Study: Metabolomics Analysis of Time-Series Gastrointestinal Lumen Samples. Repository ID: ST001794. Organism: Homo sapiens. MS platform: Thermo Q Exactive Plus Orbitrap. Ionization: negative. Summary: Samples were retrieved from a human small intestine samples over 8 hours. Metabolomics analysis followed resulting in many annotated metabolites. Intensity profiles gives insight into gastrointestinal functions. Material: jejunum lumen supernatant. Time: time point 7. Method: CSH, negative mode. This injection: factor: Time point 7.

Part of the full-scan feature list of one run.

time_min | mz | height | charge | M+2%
10.88 | 158.9703 | 7.5e4 | - | -
10.88 | 212.0993 | 2.3e5 | - | -
10.88 | 213.1334 | 1.6e5 | - | -
10.88 | 234.9809 | 7.3e4 | - | -
10.89 | 352.9769 | 1.6e5 | - | -
10.90 | 218.0053 | 4.2e5 | - | -
10.90 | 212.0960 | 3.0e5 | - | -
10.91 | 212.0518 | 2.2e5 | - | -
10.91 | 172.0964 | 1.2e5 | - | -
10.91 | 359.9975 | 7.9e4 | - | -
10.91 | 337.2352 | 7.5e4 | - | -
10.91 | 382.9141 | 7.4e4 | - | -
10.91 | 156.9424 | 7.2e4 | - | -
10.92 | 126.9970 | 9.7e4 | - | -
10.92 | 173.1168 | 6.9e4 | - | -
10.92 | 129.0542 | 7.7e4 | - | -
10.92 | 482.3323 | 6.8e4 | - | -
10.93 | 211.2248 | 2.7e5 | - | -
10.93 | 334.1056 | 1.3e5 | - | -
10.94 | 297.1521 | 7.2e4 | - | -
10.94 | 198.9742 | 6.9e4 | - | -
10.95 | 212.9266 | 2.7e5 | - | -
10.95 | 118.9680 | 2.2e5 | - | -
10.95 | 455.0490 | 7.0e4 | - | -
10.95 | 141.0102 | 2.1e5 | - | -
10.95 | 192.9572 | 1.4e5 | - | -
10.96 | 211.2264 | 2.6e5 | - | -
10.96 | 274.9709 | 1.2e5 | - | -
10.96 | 396.9703 | 1.2e5 | - | -
10.96 | 819.6386 | 7.9e4 | - | -
10.96 | 429.0125 | 6.7e4 | - | -
10.98 | 135.0344 | 2.6e5 | - | -
10.98 | 447.2175 | 7.5e4 | - | -
10.98 | 331.0353 | 6.8e4 | - | -
10.99 | 141.0229 | 2.3e5 | - | -
10.99 | 416.9526 | 1.6e5 | - | -
10.99 | 495.0050 | 7.2e4 | - | -
11.00 | 215.0810 | 7.5e4 | - | -
11.00 | 522.9507 | 6.8e4 | - | -
11.01 | 212.0499 | 1.9e5 | - | -
